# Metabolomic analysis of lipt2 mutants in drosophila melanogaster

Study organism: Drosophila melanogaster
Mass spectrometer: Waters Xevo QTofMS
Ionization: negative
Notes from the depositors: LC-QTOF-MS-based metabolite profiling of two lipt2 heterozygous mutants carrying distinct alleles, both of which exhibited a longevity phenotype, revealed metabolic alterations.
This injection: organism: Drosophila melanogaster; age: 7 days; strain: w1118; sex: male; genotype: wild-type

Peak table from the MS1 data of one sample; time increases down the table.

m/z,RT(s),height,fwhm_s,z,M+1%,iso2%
111.078,708,3.0e0,8,-,-,-
129.092,709,5.1e0,6,-,-,-
433.161,710,9.1e0,4,-,-,-
91.006,710,8.1e0,5,-,-,-
299.006,710,3.0e0,6,-,-,-
60.018,711,1.0e1,7,-,-,-
168.989,711,5.1e0,6,-,-,-
128.006,712,8.1e0,8,-,-,-
129.005,712,4.1e0,7,-,-,-
128.003,713,1.0e1,8,-,-,-
158.993,714,1.3e1,6,-,-,-
128.960,714,1.2e1,7,-,-,-
155.070,716,5.1e0,7,-,-,-
105.017,717,7.1e0,10,-,-,-
201.027,717,6.1e0,6,-,-,-
89.023,719,1.2e1,4,-,-,-
91.001,719,5.1e0,4,-,-,-
128.003,721,9.1e0,6,-,-,-
102.955,722,8.1e0,3,-,-,-
105.021,723,4.1e0,5,-,-,-
104.956,723,3.0e0,6,-,-,-
118.927,723,3.0e0,7,-,-,-
60.019,725,1.1e1,22,-,-,-
156.105,725,5.6e0,8,-,-,-
218.010,726,6.1e0,6,-,-,-
157.998,727,9.1e0,5,-,-,-
102.959,727,6.1e0,9,-,-,-
153.055,727,5.5e0,5,-,-,-
272.192,728,1.3e1,7,-,-,-
155.067,730,9.1e0,10,-,-,-
168.981,730,6.1e0,6,-,-,-
105.017,730,4.3e0,11,-,-,-
182.991,730,6.1e0,7,-,-,-
70.949,730,4.1e0,7,-,-,-
143.028,731,8.1e0,6,-,-,-
125.035,732,5.1e0,6,-,-,-
61.987,732,3.0e0,3,-,-,-
118.970,735,4.1e0,12,-,-,-
171.061,735,4.1e0,7,-,-,-
393.122,735,1.2e1,5,-,-,-
87.044,735,8.1e0,9,-,-,-
168.988,735,6.1e0,4,-,-,-
75.016,735,2.0e0,5,-,-,-
157.088,736,8.3e0,8,-,-,-
153.062,736,3.0e0,5,-,-,-
68.992,737,2.0e0,5,-,-,-
202.992,738,1.4e1,8,-,-,-
184.095,738,7.1e0,3,-,-,-
103.040,739,4.1e0,10,-,-,-
170.092,740,4.1e0,8,-,-,-
60.015,741,1.2e1,10,-,-,-
155.073,742,7.1e0,5,-,-,-
207.149,742,6.1e0,10,-,-,-
121.033,742,5.1e0,7,-,-,-
91.003,742,5.1e0,6,-,-,-
70.948,742,5.1e0,9,-,-,-
262.961,743,2.0e0,5,-,-,-
72.945,744,3.0e0,6,-,-,-
223.015,745,6.1e0,4,-,-,-
100.943,745,5.1e0,4,-,-,-
103.036,745,4.1e0,6,-,-,-
240.121,745,2.0e0,8,-,-,-
96.962,746,8.1e0,7,-,-,-
290.164,746,5.1e0,4,-,-,-
61.020,746,3.0e0,6,-,-,-
72.945,747,3.0e0,6,-,-,-
105.016,747,3.0e0,5,-,-,-
202.988,748,1.2e1,9,-,-,-
137.013,749,3.0e0,4,-,-,-
128.959,749,1.4e1,9,-,-,-
101.026,749,3.0e0,6,-,-,-
158.990,750,1.1e1,8,-,-,-
89.023,751,1.2e1,29,-,-,-
129.959,751,3.0e0,7,-,-,-
223.023,751,1.2e1,7,-,-,-
242.142,751,1.2e1,3,-,-,-
89.027,751,1.0e1,7,-,-,-
102.957,752,9.1e0,6,-,-,-
118.928,752,2.0e0,4,-,-,-
103.042,753,3.0e0,9,-,-,-
202.983,754,1.3e1,9,-,-,-
188.971,755,4.1e0,7,-,-,-
209.001,757,3.0e0,4,-,-,-
72.943,757,3.0e0,7,-,-,-
115.040,757,2.7e0,5,-,-,-
202.987,758,1.2e1,6,-,-,-
157.088,758,9.2e0,8,-,-,-
128.004,758,8.5e0,14,-,-,-
61.016,758,5.1e0,7,-,-,-
116.970,758,6.6e0,4,-,-,-
305.028,758,4.1e0,8,-,-,-
70.949,760,4.1e0,6,-,-,-
91.003,761,7.1e0,18,-,-,-
155.000,761,6.1e0,8,-,-,-
100.936,762,4.8e0,2,-,-,-
142.286,762,3.6e0,6,-,-,-
78.959,763,1.2e1,6,-,-,-
135.040,763,4.1e0,8,-,-,-
129.093,766,6.1e0,8,-,-,-
202.985,767,1.0e1,5,-,-,-
156.104,767,9.6e0,3,-,-,-
201.026,767,4.1e0,6,-,-,-
104.954,768,5.1e0,4,-,-,-
101.024,770,8.1e0,4,-,-,-
180.967,770,3.0e0,8,-,-,-
99.047,770,2.0e0,6,-,-,-
143.022,772,1.1e1,13,-,-,-
158.989,772,8.1e0,6,-,-,-
128.006,772,6.1e0,5,-,-,-
87.044,772,5.1e0,20,-,-,-
286.130,772,2.0e0,6,-,-,-
202.992,773,7.8e0,8,-,-,-
102.955,773,7.1e0,7,-,-,-
182.988,775,1.5e1,17,-,-,-
60.017,775,1.3e1,10,-,-,-
266.986,775,1.5e1,6,-,-,-
91.001,775,7.1e0,5,-,-,-
116.970,776,8.1e0,4,-,-,-
128.958,777,1.4e1,6,-,-,-
202.983,778,8.1e0,8,-,-,-
100.930,778,4.1e0,6,-,-,-
92.930,778,3.0e0,6,-,-,-
72.944,779,2.0e0,11,-,-,-
267.000,779,6.1e0,4,-,-,-
60.018,780,1.2e1,6,-,-,-
129.093,781,2.0e0,5,-,-,-
156.103,782,1.1e1,5,-,-,-
89.023,783,1.3e1,9,-,-,-
60.014,783,9.0e0,5,-,-,-
125.036,783,8.6e0,6,-,-,-
61.018,784,3.0e0,6,-,-,-
113.984,784,3.0e0,6,-,-,-
104.954,786,4.1e0,7,-,-,-
157.997,787,9.8e0,6,-,-,-
59.138,787,2.0e0,5,-,-,-
118.928,789,2.0e0,4,-,-,-
128.956,789,1.5e1,3,-,-,-
116.971,790,7.1e0,7,-,-,-
143.986,790,3.5e0,6,-,-,-
156.105,792,5.1e0,4,-,-,-
182.990,793,1.3e1,8,-,-,-
125.040,793,5.1e0,8,-,-,-
101.024,794,4.1e0,4,-,-,-
126.933,794,3.0e0,6,-,-,-
128.961,795,1.3e1,4,-,-,-
300.231,795,4.2e0,4,-,-,-
60.013,796,1.1e1,4,-,-,-
105.016,796,5.1e0,7,-,-,-
87.043,796,6.1e0,6,-,-,-
61.017,796,6.1e0,3,-,-,-
154.083,796,5.1e0,8,-,-,-
187.131,796,3.0e0,6,-,-,-
141.088,797,1.4e1,7,-,-,-
116.972,797,7.1e0,4,-,-,-
172.093,798,3.0e0,3,-,-,-
272.192,798,1.5e1,5,-,-,-
168.988,798,4.1e0,4,-,-,-
130.941,799,5.1e0,8,-,-,-
99.010,799,4.1e0,6,-,-,-
274.162,799,3.0e0,3,-,-,-
156.100,800,1.0e1,4,-,-,-
226.144,800,6.1e0,4,-,-,-
217.001,800,1.0e1,7,-,-,-
144.110,801,8.1e0,6,-,-,-
60.019,803,1.3e1,6,-,-,-
155.000,803,5.1e0,4,-,-,-
102.954,803,7.1e0,7,-,-,-
155.069,804,8.8e0,6,-,-,-
91.004,805,1.0e1,8,-,-,-
118.929,806,3.0e0,7,-,-,-
226.148,807,5.4e0,3,-,-,-
96.962,807,4.1e0,8,-,-,-
128.006,807,6.2e0,13,-,-,-
70.947,807,3.0e0,3,-,-,-
128.961,809,1.1e1,5,-,-,-
132.991,810,6.1e0,6,-,-,-
114.057,810,2.0e0,5,-,-,-
113.989,811,5.2e0,3,-,-,-
194.983,811,5.1e0,8,-,-,-
116.973,812,6.1e0,6,-,-,-
118.971,812,3.0e0,6,-,-,-
99.041,814,3.0e0,4,-,-,-
155.067,815,9.1e0,8,-,-,-
61.015,816,3.0e0,8,-,-,-
102.957,817,9.1e0,10,-,-,-
202.991,817,6.1e0,4,-,-,-
105.019,817,5.7e0,11,-,-,-
60.018,819,1.2e1,11,-,-,-
125.041,819,5.1e0,11,-,-,-
128.961,821,1.3e1,8,-,-,-
217.001,821,1.1e1,3,-,-,-
70.948,821,5.1e0,6,-,-,-
223.025,823,1.1e1,4,-,-,-
271.095,823,7.3e0,4,-,-,-
144.115,824,7.8e0,4,-,-,-
397.264,824,5.1e0,4,-,-,-
125.041,824,5.1e0,11,-,-,-
61.020,824,3.0e0,9,-,-,-
209.004,825,6.1e0,5,-,-,-
202.993,825,5.1e0,5,-,-,-
157.083,826,5.3e0,9,-,-,-
96.963,827,6.8e0,7,-,-,-
130.944,828,1.1e1,4,-,-,-
103.041,828,5.1e0,6,-,-,-
775.287,829,1.0e1,7,-,-,-
128.004,829,9.5e0,16,-,-,-
116.972,831,6.1e0,13,-,-,-
208.998,831,6.1e0,6,-,-,-
255.239,831,5.1e0,6,-,-,-
59.794,831,2.0e0,6,-,-,-
693.229,831,3.0e0,6,-,-,-
91.004,832,8.1e0,13,-,-,-
192.104,832,5.1e0,6,-,-,-
61.986,832,3.0e0,5,-,-,-
129.093,832,3.0e0,6,-,-,-
113.988,833,5.4e0,10,-,-,-
96.958,834,5.0e0,8,-,-,-
209.008,835,8.1e0,6,-,-,-
155.109,835,6.1e0,4,-,-,-
228.162,836,1.5e1,6,-,-,-
437.052,836,1.0e1,4,-,-,-
169.045,837,8.0e0,4,-,-,-
102.954,837,7.2e0,16,-,-,-
273.186,837,3.0e0,6,-,-,-
675.574,838,8.1e0,5,-,-,-
70.943,838,3.0e0,6,-,-,-
70.947,839,4.1e0,6,-,-,-
281.221,840,6.1e0,8,-,-,-
817.334,841,5.1e0,4,-,-,-
60.016,842,1.2e1,4,-,-,-
385.309,842,9.6e0,4,-,-,-
239.059,842,9.1e0,4,-,-,-
128.008,842,8.1e0,7,-,-,-
193.092,842,6.1e0,6,-,-,-
72.944,843,4.1e0,3,-,-,-
132.990,843,3.0e0,9,-,-,-
209.000,844,4.1e0,4,-,-,-
154.086,844,3.0e0,10,-,-,-
94.926,844,2.0e0,6,-,-,-
61.990,844,2.0e0,4,-,-,-
401.198,845,5.1e0,6,-,-,-
103.042,845,7.1e0,4,-,-,-
284.223,845,4.1e0,6,-,-,-
131.947,846,1.2e1,3,-,-,-
257.194,846,4.1e0,6,-,-,-
99.010,847,5.1e0,11,-,-,-
143.112,847,1.0e1,5,-,-,-
177.093,847,4.1e0,6,-,-,-
60.020,848,1.1e1,10,-,-,-
132.990,848,3.0e0,9,-,-,-
96.964,849,5.1e0,8,-,-,-
223.019,849,1.2e1,9,-,-,-
116.972,849,8.1e0,4,-,-,-
331.199,850,1.2e1,6,-,-,-
398.301,851,1.1e1,8,-,-,-
60.016,851,1.0e1,8,-,-,-
212.981,852,1.0e1,6,-,-,-
505.304,852,7.1e0,5,-,-,-
639.120,852,1.5e1,4,-,-,-
131.947,852,1.4e1,8,-,-,-
73.031,852,7.1e0,8,-,-,-
105.020,855,7.7e0,5,-,-,-
179.056,855,6.1e0,6,-,-,-
98.940,858,1.1e1,3,-,-,-
60.018,858,1.1e1,14,-,-,-
102.929,859,7.1e0,8,-,-,-
142.976,859,1.0e1,8,-,-,-
155.070,861,7.1e0,8,-,-,-
99.004,861,3.0e0,6,-,-,-
168.992,862,7.1e0,8,-,-,-
212.977,862,4.1e0,7,-,-,-
635.267,863,9.7e0,3,-,-,-
70.947,866,8.0e0,11,-,-,-
197.003,866,4.1e0,4,-,-,-
125.041,866,7.1e0,11,-,-,-
72.941,866,6.1e0,4,-,-,-
243.192,867,1.5e1,7,-,-,-
116.929,867,8.1e0,10,-,-,-
61.987,867,7.6e0,10,-,-,-
68.993,867,4.1e0,6,-,-,-
373.269,869,1.1e1,9,-,-,-
637.261,869,1.0e1,3,-,-,-
211.170,869,1.0e1,3,-,-,-
285.238,869,6.2e0,4,-,-,-
377.276,869,5.5e0,6,-,-,-
184.060,869,5.2e0,3,-,-,-
410.652,870,7.8e0,7,-,-,-
214.190,870,7.1e0,6,-,-,-
113.990,872,5.1e0,13,-,-,-
110.974,873,4.1e0,6,-,-,-
223.020,877,8.1e0,4,-,-,-
142.975,877,6.1e0,6,-,-,-
87.041,877,4.1e0,6,-,-,-
125.047,879,6.1e0,8,-,-,-
398.325,880,1.4e1,4,-,-,-
157.126,880,7.2e0,6,-,-,-
99.006,880,7.1e0,4,-,-,-
373.253,881,1.5e1,4,-,-,-
116.928,885,1.3e1,4,-,-,-
495.321,885,1.3e1,6,-,-,-
450.296,886,1.1e1,4,-,-,-
126.935,886,8.1e0,4,-,-,-
179.052,886,6.1e0,7,-,-,-
61.989,887,9.8e0,5,-,-,-
198.866,892,1.3e1,5,-,-,-
116.924,892,9.1e0,8,-,-,-
143.113,892,5.1e0,7,-,-,-
262.891,892,4.1e0,6,-,-,-
121.029,893,5.1e0,8,-,-,-
60.016,894,7.1e0,14,-,-,-
301.239,895,7.6e0,9,-,-,-
451.316,896,1.2e1,8,-,-,-
197.004,897,1.6e1,12,-,-,-
565.355,898,4.1e0,8,-,-,-
345.276,898,1.2e1,4,-,-,-
110.972,900,8.4e0,9,-,-,-
99.007,902,1.0e1,6,-,-,-
925.521,903,9.1e0,4,-,-,-
210.896,903,7.1e0,5,-,-,-
102.016,903,3.0e0,5,-,-,-
132.896,903,1.1e1,5,-,-,-
135.892,903,9.4e0,6,-,-,-
121.026,903,6.1e0,6,-,-,-
212.981,903,5.3e0,7,-,-,-
115.919,904,1.2e1,5,-,-,-
589.289,905,1.1e1,4,-,-,-
262.902,905,1.3e1,6,-,-,-
282.251,905,6.1e0,5,-,-,-
229.879,905,5.6e0,7,-,-,-
179.055,907,6.1e0,4,-,-,-
491.366,908,1.3e1,4,-,-,-
162.913,908,1.2e1,6,-,-,-
157.122,908,5.2e0,8,-,-,-
183.000,909,1.0e1,5,-,-,-
110.977,910,1.5e1,2,-,-,-
387.110,910,1.1e1,4,-,-,-
301.231,910,7.2e0,7,-,-,-
87.045,910,3.0e0,13,-,-,-
614.399,911,7.5e0,5,-,-,-
102.144,911,7.1e0,6,-,-,-
103.042,912,6.1e0,8,-,-,-
832.434,912,1.1e1,6,-,-,-
227.200,913,1.0e1,6,-,-,-
179.050,913,5.1e0,6,-,-,-
197.004,914,1.5e1,8,-,-,-
91.003,914,1.5e1,29,-,-,-
113.985,915,1.1e1,9,-,-,-
148.062,915,7.1e0,7,-,-,-
720.455,915,3.0e0,7,-,-,-
110.971,915,3.0e0,6,-,-,-
223.016,917,1.3e1,10,-,-,-
735.484,917,1.1e1,5,-,-,-
128.002,918,1.5e1,19,-,-,-
351.243,918,1.2e1,11,-,-,-
114.626,918,2.0e0,6,-,-,-
61.016,919,5.1e0,8,-,-,-
102.958,919,1.5e1,6,-,-,-
712.498,919,1.2e1,3,-,-,-
83.020,920,3.0e0,5,-,-,-
635.442,921,1.5e1,5,-,-,-
329.274,921,7.4e0,3,-,-,-
68.997,921,4.1e0,7,-,-,-
200.129,921,4.1e0,6,-,-,-
87.044,921,3.0e0,2,-,-,-
61.986,921,2.0e0,8,-,-,-
701.506,922,8.1e0,8,-,-,-
307.012,922,7.7e0,7,-,-,-
148.055,922,6.1e0,4,-,-,-
339.225,922,1.0e1,6,-,-,-
662.458,922,1.0e1,3,-,-,-
180.977,922,8.1e0,8,-,-,-
387.109,922,7.1e0,6,-,-,-
253.206,923,5.1e0,6,-,-,-
856.544,924,1.3e1,7,-,-,-
804.511,924,1.2e1,4,-,-,-
369.262,924,5.1e0,4,-,-,-
171.039,924,5.1e0,3,-,-,-
228.170,924,3.0e0,7,-,-,-
521.372,926,1.3e1,6,-,-,-
194.986,926,7.1e0,7,-,-,-
870.553,926,6.1e0,8,-,-,-
125.041,926,8.9e0,6,-,-,-
134.038,926,3.0e0,8,-,-,-
803.553,928,1.3e1,4,-,-,-
128.956,928,1.1e1,4,-,-,-
115.078,928,3.0e0,6,-,-,-
896.576,929,1.4e1,4,-,-,-
197.001,929,1.5e1,7,-,-,-
105.020,930,9.1e0,12,-,-,-
307.235,930,7.1e0,6,-,-,-
98.940,935,1.4e1,5,-,-,-
505.337,935,1.1e1,6,-,-,-
480.354,935,7.1e0,6,-,-,-
506.342,935,7.0e0,6,-,-,-
580.501,935,5.1e0,4,-,-,-
115.920,935,4.1e0,4,-,-,-
128.951,936,1.4e1,5,-,-,-
194.995,936,9.8e0,7,-,-,-
84.991,936,7.1e0,8,-,-,-
129.005,936,7.1e0,6,-,-,-
